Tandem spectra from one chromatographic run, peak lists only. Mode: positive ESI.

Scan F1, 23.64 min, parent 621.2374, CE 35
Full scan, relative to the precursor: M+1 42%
612.974 [46]; 610.269 [22]; 606.531 [49]; 604.222 [6]; 602.869 [14];
594.563 [54]; 578.810 [22]; 560.732 [41]; 531.233 [6]; 525.088 [16];
522.961 [20]; 501.303 [10]; 492.389 [26]; 455.272 [8]; 376.217 [6];
357.896 [4]; 311.108 [100]; 272.080 [26]

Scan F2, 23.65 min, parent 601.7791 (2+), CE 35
969.514 [4]; 961.711 [5]; 960.478 [23]; 737.473 [9]; 736.451 [45];
735.423 [100]; 593.942 [9]; 593.202 [34]; 585.472 [4]; 584.398 [9];
544.990 [30]; 536.314 [10]; 480.978 [3]; 478.424 [5]; 469.278 [11];
468.294 [61]; 451.298 [7]; 243.140 [3]

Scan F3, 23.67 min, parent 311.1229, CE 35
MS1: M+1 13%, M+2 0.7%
294.145 [9]; 293.188 [3]; 181.958 [100]; 164.971 [18]; 136.037 [4]

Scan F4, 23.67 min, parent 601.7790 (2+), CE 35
961.560 [9]; 960.606 [24]; 736.409 [31]; 735.428 [100]; 593.487 [18];
584.713 [12]; 583.805 [7]; 578.163 [4]; 569.691 [4]; 558.776 [7];
545.111 [39]; 536.485 [8]; 527.463 [7]; 484.971 [4]; 469.219 [10];
468.233 [73]; 451.406 [10]; 243.312 [7]

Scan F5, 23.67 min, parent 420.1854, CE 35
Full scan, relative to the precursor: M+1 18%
413.826 [38]; 403.719 [18]; 402.169 [100]; 394.198 [21]; 389.205 [8];
384.219 [41]; 379.268 [21]; 373.072 [13]; 358.207 [18]; 334.321 [7];
301.905 [14]; 294.274 [6]; 292.767 [18]; 274.836 [5]; 273.966 [13];
273.214 [13]; 271.044 [15]; 156.175 [4]

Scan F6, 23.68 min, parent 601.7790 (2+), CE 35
968.620 [4]; 961.557 [18]; 960.566 [29]; 737.489 [4]; 736.487 [37];
735.446 [100]; 593.126 [27]; 583.931 [9]; 579.401 [5]; 545.849 [4];
545.048 [40]; 536.534 [6]; 535.833 [11]; 478.280 [4]; 469.280 [14];
468.289 [61]; 451.258 [5]; 243.077 [4]

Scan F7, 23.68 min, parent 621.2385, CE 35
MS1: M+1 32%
611.954 [36]; 605.580 [21]; 603.469 [40]; 601.420 [9]; 584.775 [34];
523.179 [40]; 521.923 [100]; 495.006 [13]; 490.816 [26]; 483.125 [10];
468.259 [90]; 459.543 [26]; 458.442 [16]; 438.017 [36]; 430.162 [18];
321.201 [9]; 311.234 [68]

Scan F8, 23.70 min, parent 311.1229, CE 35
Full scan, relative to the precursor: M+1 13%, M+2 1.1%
294.149 [8]; 293.080 [3]; 181.992 [100]; 164.981 [18]; 136.047 [4]

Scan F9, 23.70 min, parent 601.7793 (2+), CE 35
961.564 [5]; 960.529 [17]; 744.533 [2]; 736.561 [26]; 735.458 [100];
593.225 [16]; 591.507 [3]; 584.535 [4]; 583.827 [6]; 551.242 [2];
545.007 [27]; 536.107 [9]; 478.378 [3]; 469.334 [9]; 468.292 [54];
451.396 [3]; 243.157 [5]; 226.195 [3]

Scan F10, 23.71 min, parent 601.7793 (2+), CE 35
962.582 [8]; 961.564 [13]; 960.562 [45]; 737.570 [8]; 736.486 [52];
735.415 [100]; 593.864 [9]; 593.240 [18]; 585.070 [9]; 583.906 [6];
580.957 [6]; 545.641 [24]; 544.772 [35]; 537.319 [6]; 536.192 [16];
469.272 [9]; 468.283 [76]; 451.197 [6]

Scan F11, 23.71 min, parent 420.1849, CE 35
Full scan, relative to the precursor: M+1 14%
410.222 [18]; 402.257 [100]; 385.189 [18]; 384.395 [32]; 379.044 [36];
330.303 [6]; 299.137 [7]; 166.062 [25]

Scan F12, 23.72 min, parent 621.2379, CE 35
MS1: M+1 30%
612.405 [20]; 608.742 [81]; 606.247 [49]; 603.276 [14]; 602.641 [34];
598.485 [26]; 577.296 [22]; 549.063 [26]; 541.246 [100]; 539.956 [45];
503.030 [15]; 487.987 [15]; 486.672 [25]; 470.294 [42]; 428.115 [15];
423.044 [20]; 312.252 [13]; 311.206 [94]

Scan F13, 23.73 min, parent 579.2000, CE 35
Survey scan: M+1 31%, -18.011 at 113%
569.412 [8]; 566.686 [21]; 543.461 [5]; 534.955 [3]; 532.995 [3];
504.928 [7]; 500.285 [7]; 478.245 [3]; 427.261 [4]; 421.240 [4];
417.092 [3]; 330.247 [3]; 313.010 [3]; 311.171 [100]; 286.180 [3]

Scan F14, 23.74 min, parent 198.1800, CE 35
161.158 [42]; 157.043 [32]; 138.023 [91]; 135.116 [100]; 114.042 [61];
106.992 [42]; 94.916 [25]; 68.986 [25]

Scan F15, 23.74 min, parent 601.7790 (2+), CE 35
968.748 [4]; 962.512 [4]; 961.616 [11]; 960.491 [6]; 737.473 [17];
736.437 [83]; 735.457 [100]; 706.206 [13]; 593.865 [35]; 585.902 [4];
576.770 [18]; 546.296 [14]; 544.982 [59]; 526.663 [9]; 469.333 [29];
468.192 [76]; 407.316 [5]; 207.098 [4]

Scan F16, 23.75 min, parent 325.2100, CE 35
307.067 [3]; 269.159 [100]; 268.139 [26]; 213.068 [2]; 195.940 [3]

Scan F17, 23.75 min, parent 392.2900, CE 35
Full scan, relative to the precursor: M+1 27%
361.064 [6]; 332.024 [3]; 304.236 [4]; 279.962 [26]; 262.055 [7];
261.053 [44]; 245.211 [14]; 167.800 [5]; 166.956 [52]; 149.936 [12];
148.891 [100]

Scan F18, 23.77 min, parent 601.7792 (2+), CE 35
962.426 [19]; 961.705 [12]; 960.617 [18]; 916.458 [11]; 778.768 [7];
738.377 [9]; 737.387 [13]; 736.437 [95]; 735.416 [92]; 717.516 [12];
594.661 [9]; 593.536 [36]; 592.786 [13]; 584.210 [10]; 545.047 [35];
528.007 [11]; 469.332 [37]; 468.280 [100]

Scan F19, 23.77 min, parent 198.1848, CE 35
181.223 [11]; 180.032 [39]; 163.172 [10]; 125.008 [10]; 122.928 [8];
120.907 [34]; 114.008 [45]; 107.070 [72]; 100.049 [48]; 96.948 [92];
95.024 [33]; 92.915 [25]; 88.079 [12]; 84.979 [7]; 83.910 [11];
82.983 [100]; 71.988 [8]; 68.946 [31]

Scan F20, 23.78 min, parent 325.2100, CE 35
281.283 [2]; 269.177 [100]; 268.247 [23]

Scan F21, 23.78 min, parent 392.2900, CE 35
374.462 [12]; 370.929 [13]; 361.008 [13]; 351.106 [73]; 345.964 [12];
343.699 [19]; 328.855 [19]; 313.747 [15]; 289.088 [17]; 280.250 [44];
278.926 [54]; 261.183 [81]; 252.878 [11]; 227.994 [11]; 169.837 [13];
167.887 [25]; 149.950 [41]; 148.976 [100]

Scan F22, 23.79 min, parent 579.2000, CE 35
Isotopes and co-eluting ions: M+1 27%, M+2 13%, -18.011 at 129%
569.969 [6]; 564.008 [5]; 563.377 [12]; 561.216 [4]; 559.293 [3];
552.963 [13]; 513.946 [4]; 512.429 [3]; 498.352 [9]; 461.214 [6];
450.123 [10]; 417.230 [3]; 365.275 [3]; 345.097 [3]; 311.170 [100];
294.329 [5]; 293.236 [3]; 182.118 [12]

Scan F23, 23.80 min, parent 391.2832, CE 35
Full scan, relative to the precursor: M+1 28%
383.124 [31]; 375.047 [12]; 374.134 [18]; 364.314 [11]; 347.952 [17];
335.046 [15]; 334.054 [10]; 332.331 [9]; 310.765 [13]; 288.986 [14];
280.055 [92]; 261.868 [25]; 261.266 [100]; 259.931 [14]; 230.034 [40];
166.865 [47]; 149.973 [57]; 148.962 [79]

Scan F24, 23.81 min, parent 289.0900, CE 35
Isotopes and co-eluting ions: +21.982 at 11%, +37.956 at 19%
271.076 [31]; 245.209 [2]; 243.153 [10]; 188.966 [2]; 171.132 [9];
157.913 [5]; 126.993 [100]

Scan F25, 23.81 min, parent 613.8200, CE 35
606.108 [100]; 449.305 [63]; 303.265 [89]

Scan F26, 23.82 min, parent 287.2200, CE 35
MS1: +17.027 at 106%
255.934 [72]; 229.219 [29]; 222.956 [100]; 215.207 [27]; 198.859 [19];
197.251 [87]; 129.076 [22]

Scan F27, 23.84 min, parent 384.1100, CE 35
370.395 [3]; 366.086 [8]; 269.310 [2]; 268.250 [6]; 252.113 [100]

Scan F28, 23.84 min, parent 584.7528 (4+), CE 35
1991.849 [91]; 1988.378 [14]; 1980.298 [14]; 1978.099 [13]; 1975.725 [30];
1960.629 [13]; 1937.939 [17]; 1932.255 [16]; 1889.253 [13]; 715.942 [49];
698.145 [100]; 691.984 [34]; 654.870 [30]; 606.274 [16]; 577.362 [13];
576.027 [14]; 569.187 [20]; 387.334 [15]

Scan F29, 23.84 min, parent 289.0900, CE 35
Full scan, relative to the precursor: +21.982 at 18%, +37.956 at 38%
271.063 [25]; 267.845 [2]; 171.130 [4]; 159.028 [2]; 126.987 [100]

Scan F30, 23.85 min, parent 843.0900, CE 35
825.686 [100]

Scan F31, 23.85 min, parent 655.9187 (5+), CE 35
1999.804 [12]; 1992.379 [16]; 1977.902 [21]; 1970.947 [82]; 1964.814 [14];
1962.000 [100]; 1961.325 [13]; 1956.235 [12]; 1950.563 [9]; 1928.640 [14];
1919.988 [11]; 1820.003 [23]; 754.878 [11]; 744.520 [8]; 689.008 [8];
633.378 [10]; 630.747 [9]; 604.013 [13]

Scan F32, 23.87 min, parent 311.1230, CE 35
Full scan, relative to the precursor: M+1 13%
295.254 [15]; 294.363 [6]; 249.035 [3]; 182.996 [100]; 182.033 [95];
166.060 [19]; 164.992 [17]; 137.021 [3]; 135.996 [6]

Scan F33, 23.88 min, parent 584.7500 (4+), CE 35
1998.359 [53]; 1987.227 [11]; 1985.124 [27]; 1982.707 [90]; 1968.333 [47];
1964.512 [52]; 1954.804 [14]; 1889.672 [17]; 1888.106 [13]; 715.799 [21];
698.593 [29]; 697.886 [100]; 692.079 [51]; 654.862 [25]; 606.307 [14];
575.742 [27]; 569.208 [13]; 387.321 [19]

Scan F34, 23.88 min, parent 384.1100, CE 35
268.240 [4]; 252.129 [100]

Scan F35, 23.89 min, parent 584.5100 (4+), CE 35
1996.680 [33]; 1988.845 [18]; 1987.030 [22]; 1981.015 [9]; 1963.738 [21];
1939.071 [10]; 1919.600 [24]; 716.453 [9]; 715.433 [12]; 698.078 [100];
692.214 [29]; 655.493 [12]; 654.818 [18]; 649.249 [10]; 606.242 [13];
575.831 [9]; 569.377 [16]; 387.488 [11]

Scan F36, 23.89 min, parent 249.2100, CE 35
232.000 [2]; 231.027 [37]; 214.200 [3]; 202.882 [3]; 192.918 [3];
174.928 [7]; 172.878 [100]; 133.962 [2]

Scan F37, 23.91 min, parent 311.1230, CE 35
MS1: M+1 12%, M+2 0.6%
295.206 [16]; 294.240 [4]; 196.933 [2]; 183.087 [100]; 181.990 [76];
166.031 [16]; 164.942 [17]; 137.060 [5]; 136.022 [3]

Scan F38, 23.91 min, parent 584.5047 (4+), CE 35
1992.173 [47]; 1986.999 [39]; 1973.014 [19]; 1970.391 [18]; 1962.698 [16];
1960.916 [63]; 1960.129 [32]; 1934.363 [42]; 1889.772 [44]; 1887.111 [32];
1885.496 [50]; 715.793 [14]; 698.645 [26]; 697.903 [100]; 692.184 [44];
654.895 [28]; 612.044 [15]; 569.201 [16]

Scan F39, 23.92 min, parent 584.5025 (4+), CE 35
1978.253 [12]; 1966.816 [13]; 1956.439 [10]; 1933.937 [11]; 1880.122 [6];
716.318 [11]; 715.631 [14]; 698.006 [100]; 691.930 [25]; 655.017 [23];
649.410 [5]; 611.965 [8]; 606.030 [10]; 575.789 [16]; 569.206 [21];
558.812 [5]; 552.238 [5]; 387.541 [7]

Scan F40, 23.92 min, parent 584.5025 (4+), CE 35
1995.784 [8]; 1994.397 [7]; 1984.867 [22]; 1977.792 [8]; 1976.439 [17];
1971.707 [18]; 1961.509 [18]; 1954.718 [7]; 1949.655 [13]; 1926.412 [12];
1904.150 [9]; 716.393 [9]; 698.064 [100]; 692.567 [14]; 691.850 [25];
654.981 [20]; 649.067 [11]; 569.259 [18]

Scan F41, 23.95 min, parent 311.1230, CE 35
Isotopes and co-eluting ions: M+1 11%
296.846 [3]; 295.027 [7]; 294.184 [9]; 249.090 [2]; 183.084 [100];
182.072 [82]; 165.989 [16]; 164.869 [12]; 136.960 [4]; 136.060 [7]

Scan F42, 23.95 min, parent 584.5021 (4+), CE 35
1987.464 [7]; 1980.487 [42]; 1977.499 [9]; 1964.196 [100]; 1941.868 [11];
1939.416 [9]; 1911.042 [7]; 1844.651 [9]; 744.329 [8]; 698.359 [37];
697.737 [39]; 692.627 [12]; 691.999 [28]; 654.946 [26]; 648.732 [7];
611.888 [9]; 575.853 [24]; 569.066 [15]

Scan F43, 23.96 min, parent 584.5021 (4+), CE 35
1996.844 [38]; 1995.755 [58]; 1994.450 [18]; 1992.827 [19]; 1987.413 [33];
1986.566 [40]; 1982.376 [20]; 1980.407 [19]; 1966.852 [29]; 1949.864 [19];
1934.817 [22]; 698.559 [50]; 697.858 [100]; 692.376 [25]; 654.922 [25];
649.024 [21]; 575.909 [21]; 569.360 [23]

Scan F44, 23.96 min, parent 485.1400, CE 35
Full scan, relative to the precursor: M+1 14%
478.796 [12]; 470.063 [13]; 425.143 [3]; 387.088 [3]; 369.260 [14];
349.288 [4]; 323.072 [100]; 304.977 [5]; 292.926 [7]; 217.184 [3];
205.797 [3]; 145.826 [2]

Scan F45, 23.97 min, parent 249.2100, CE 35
231.018 [41]; 217.899 [3]; 205.024 [3]; 204.251 [2]; 203.071 [7];
191.212 [2]; 174.914 [13]; 172.923 [100]; 114.875 [30]

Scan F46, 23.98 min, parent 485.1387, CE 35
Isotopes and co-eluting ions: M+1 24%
478.112 [13]; 469.671 [2]; 466.499 [20]; 465.111 [3]; 464.311 [18];
449.239 [4]; 441.179 [2]; 425.437 [20]; 422.155 [2]; 366.231 [5];
356.328 [2]; 336.007 [3]; 325.019 [3]; 323.009 [100]; 305.047 [21];
304.336 [7]; 293.331 [2]

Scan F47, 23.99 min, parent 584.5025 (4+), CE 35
1984.169 [7]; 1957.216 [14]; 1955.340 [5]; 1948.440 [12]; 1935.102 [8];
1916.148 [9]; 1879.826 [5]; 715.755 [19]; 698.991 [6]; 698.076 [100];
691.994 [18]; 678.604 [9]; 655.229 [27]; 648.803 [5]; 576.164 [6];
569.159 [12]; 551.810 [7]; 387.393 [8]

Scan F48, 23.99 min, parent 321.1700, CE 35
303.179 [4]; 256.734 [6]; 236.149 [100]

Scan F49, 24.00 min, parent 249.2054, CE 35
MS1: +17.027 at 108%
234.997 [8]; 231.080 [19]; 214.120 [5]; 203.110 [14]; 176.979 [6];
174.847 [10]; 172.948 [100]; 147.124 [4]; 134.033 [7]; 120.090 [2];
116.851 [9]; 114.844 [14]

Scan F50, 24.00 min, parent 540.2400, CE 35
528.765 [73]; 523.418 [10]; 522.805 [7]; 518.876 [41]; 454.769 [100];
378.103 [5]; 321.932 [4]; 241.041 [6]; 239.988 [8]; 226.125 [12]

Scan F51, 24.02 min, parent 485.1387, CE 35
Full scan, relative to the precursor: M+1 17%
468.100 [5]; 323.039 [100]; 305.122 [17]; 278.020 [3]; 146.118 [7];
129.894 [2]

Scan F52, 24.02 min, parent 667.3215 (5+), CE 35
1986.174 [31]; 1985.280 [7]; 1978.862 [3]; 1977.682 [2]; 1975.202 [4];
1973.828 [100]; 1969.198 [2]; 1951.379 [2]; 1942.411 [3]; 1921.899 [4];
1917.105 [5]; 1830.475 [3]; 783.861 [2]; 764.198 [3]; 740.312 [3];
656.797 [3]; 630.634 [4]; 615.393 [4]

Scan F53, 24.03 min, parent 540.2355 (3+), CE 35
737.529 [6]; 736.918 [5]; 681.625 [100]; 678.896 [3]; 672.764 [5];
649.821 [6]; 636.027 [3]; 622.696 [5]; 619.298 [4]; 569.070 [19];
529.980 [4]; 529.152 [4]; 528.473 [25]; 522.855 [6]; 516.506 [5];
454.726 [46]; 449.080 [3]; 240.165 [7]

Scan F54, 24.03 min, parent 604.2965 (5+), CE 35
1998.675 [9]; 1985.328 [26]; 1980.656 [38]; 1977.308 [16]; 1974.701 [26];
1962.868 [8]; 1949.182 [100]; 1939.355 [13]; 1936.349 [13]; 1932.463 [12];
1916.547 [17]; 1909.630 [10]; 1869.929 [30]; 784.715 [9]; 716.413 [14];
715.727 [52]; 577.404 [16]; 438.009 [41]

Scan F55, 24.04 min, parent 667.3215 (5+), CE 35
1990.584 [12]; 1984.719 [12]; 1979.299 [24]; 1978.175 [7]; 1976.400 [13];
1974.230 [17]; 1973.512 [56]; 1968.226 [6]; 1966.963 [7]; 1966.040 [100];
1961.239 [22]; 1957.374 [6]; 1909.196 [15]; 1852.337 [21]; 763.516 [4];
630.414 [14]; 615.395 [4]; 588.766 [4]

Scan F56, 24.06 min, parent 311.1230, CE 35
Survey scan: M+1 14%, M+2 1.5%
294.228 [7]; 248.062 [2]; 182.010 [100]; 165.009 [16]; 136.075 [5]

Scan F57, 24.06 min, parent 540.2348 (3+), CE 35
737.466 [6]; 736.740 [5]; 682.532 [23]; 681.618 [94]; 672.515 [4];
649.881 [13]; 569.064 [11]; 564.291 [3]; 528.614 [47]; 525.047 [5];
523.209 [4]; 519.541 [4]; 516.886 [4]; 498.775 [4]; 454.859 [100];
439.476 [5]; 303.376 [3]; 240.042 [14]

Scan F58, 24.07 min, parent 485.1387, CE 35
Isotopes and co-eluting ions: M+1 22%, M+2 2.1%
479.389 [5]; 469.266 [3]; 468.443 [10]; 453.165 [4]; 450.048 [3];
445.272 [4]; 433.310 [6]; 427.109 [4]; 398.856 [8]; 392.444 [2];
359.299 [2]; 324.061 [100]; 323.203 [46]; 306.081 [11]; 300.156 [3];
259.999 [5]; 258.148 [3]; 145.937 [2]

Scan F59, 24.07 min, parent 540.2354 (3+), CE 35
737.532 [2]; 682.506 [4]; 681.639 [100]; 651.916 [2]; 650.338 [2];
649.735 [4]; 619.727 [3]; 586.582 [2]; 581.589 [2]; 570.031 [3];
569.103 [8]; 559.798 [2]; 531.336 [6]; 529.364 [4]; 528.652 [24];
454.786 [54]; 303.163 [4]; 240.047 [8]

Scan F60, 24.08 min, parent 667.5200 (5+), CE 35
1998.534 [19]; 1997.393 [100]; 1995.716 [11]; 1986.276 [8]; 1983.879 [11];
1979.984 [40]; 1975.247 [11]; 1973.896 [50]; 1970.953 [25]; 1967.671 [12];
1964.788 [27]; 1963.832 [21]; 1956.660 [8]; 1949.457 [16]; 1919.016 [11];
1841.547 [16]; 644.233 [8]; 630.449 [11]

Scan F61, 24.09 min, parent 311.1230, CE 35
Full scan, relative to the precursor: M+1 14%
294.258 [8]; 182.073 [100]; 165.042 [16]; 135.982 [4]

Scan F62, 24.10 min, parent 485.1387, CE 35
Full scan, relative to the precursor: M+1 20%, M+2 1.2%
468.169 [5]; 442.452 [5]; 440.082 [2]; 427.291 [2]; 379.111 [6];
354.850 [4]; 324.042 [100]; 323.026 [37]; 320.702 [8]; 304.995 [6];
156.834 [4]; 147.065 [6]

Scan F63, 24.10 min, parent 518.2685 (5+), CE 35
1996.164 [4]; 1994.802 [3]; 1992.607 [14]; 1986.724 [3]; 1986.073 [8];
1973.090 [20]; 1969.834 [3]; 1968.142 [100]; 1966.880 [2]; 1964.905 [17];
1962.686 [4]; 1962.048 [6]; 1957.404 [3]; 1916.286 [2]; 1878.165 [6];
611.103 [24]; 572.852 [25]; 458.481 [3]

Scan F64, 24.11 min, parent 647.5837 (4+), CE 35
1995.579 [52]; 1988.084 [26]; 1987.003 [16]; 1981.863 [30]; 1958.287 [27];
1946.813 [60]; 1940.864 [22]; 1920.024 [28]; 1899.180 [17]; 814.656 [16];
764.054 [18]; 763.063 [100]; 757.595 [33]; 748.230 [14]; 720.540 [24];
611.282 [19]; 601.452 [48]; 572.925 [18]

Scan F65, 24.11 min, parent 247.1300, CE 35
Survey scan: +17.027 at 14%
230.132 [60]; 229.081 [19]; 201.101 [3]; 183.832 [7]; 148.195 [3];
117.933 [100]; 71.963 [4]

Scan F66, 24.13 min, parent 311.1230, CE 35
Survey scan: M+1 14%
294.113 [9]; 293.112 [4]; 181.980 [100]; 165.034 [19]; 136.066 [4]

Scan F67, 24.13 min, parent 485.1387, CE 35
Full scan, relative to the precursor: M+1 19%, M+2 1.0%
473.669 [3]; 467.911 [2]; 455.405 [4]; 444.916 [4]; 439.795 [2];
324.054 [100]; 323.073 [34]; 305.848 [10]; 146.126 [3]

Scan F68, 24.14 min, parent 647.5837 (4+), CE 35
1992.418 [65]; 1988.594 [100]; 1984.317 [32]; 1978.115 [40]; 1968.834 [28];
1966.173 [33]; 1964.411 [79]; 1959.243 [44]; 1947.876 [43]; 1941.288 [30];
1934.781 [25]; 1928.120 [36]; 1913.695 [27]; 1907.689 [33]; 1891.951 [68];
763.314 [93]; 757.570 [41]; 601.423 [49]

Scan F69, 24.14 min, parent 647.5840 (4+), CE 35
1997.674 [18]; 1985.244 [30]; 1980.587 [24]; 1975.749 [20]; 1971.643 [51];
1964.643 [24]; 1962.907 [26]; 1962.144 [54]; 1945.077 [28]; 1938.099 [73];
1935.512 [60]; 1931.543 [20]; 763.167 [100]; 757.526 [32]; 611.302 [17];
602.038 [18]; 601.333 [41]; 597.163 [16]

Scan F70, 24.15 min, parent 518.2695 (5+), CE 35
1998.432 [14]; 1989.238 [7]; 1984.656 [19]; 1980.501 [10]; 1963.871 [3];
1943.840 [18]; 611.321 [81]; 606.814 [3]; 572.687 [100]; 540.844 [7];
489.174 [8]; 485.568 [3]; 458.398 [2]; 284.026 [2]

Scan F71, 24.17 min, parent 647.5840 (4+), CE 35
1992.386 [70]; 1981.184 [19]; 1976.339 [36]; 1970.916 [22]; 1957.081 [22];
1939.325 [20]; 1931.873 [91]; 1899.070 [18]; 1879.445 [20]; 1876.275 [20];
1869.449 [17]; 814.539 [17]; 764.142 [20]; 763.123 [100]; 757.648 [30];
611.415 [24]; 601.921 [22]; 601.244 [50]

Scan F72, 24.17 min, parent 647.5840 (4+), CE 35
1999.672 [39]; 1991.783 [25]; 1990.726 [22]; 1985.984 [37]; 1983.812 [14];
1982.027 [13]; 1947.949 [29]; 1932.857 [58]; 1925.428 [21]; 1920.795 [17];
763.209 [100]; 757.656 [15]; 754.033 [17]; 701.145 [23]; 611.198 [39];
601.328 [38]; 597.045 [20]; 572.670 [24]

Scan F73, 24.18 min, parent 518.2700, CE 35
510.137 [18]; 506.156 [9]; 500.818 [3]; 500.143 [2]; 491.304 [3];
488.999 [100]; 482.097 [4]; 479.545 [4]; 477.578 [36]; 470.030 [6];
458.379 [68]; 430.418 [5]; 427.178 [4]; 302.199 [43]; 285.238 [3];
284.118 [20]; 204.926 [2]; 148.059 [2]

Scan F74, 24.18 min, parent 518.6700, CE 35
509.344 [14]; 508.306 [12]; 507.579 [3]; 506.302 [16]; 501.712 [10];
500.760 [10]; 489.179 [100]; 487.411 [5]; 478.409 [4]; 469.810 [8];
458.920 [12]; 458.239 [37]; 451.046 [11]; 434.234 [3]; 394.362 [3];
303.150 [4]; 302.144 [42]; 284.270 [18]

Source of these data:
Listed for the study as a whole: food metagenome, blank sample
Acquired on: LTQ-FT (Thermo Fisher Scientific)
Run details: organism: food metagenome; food: Tofu
Dataset: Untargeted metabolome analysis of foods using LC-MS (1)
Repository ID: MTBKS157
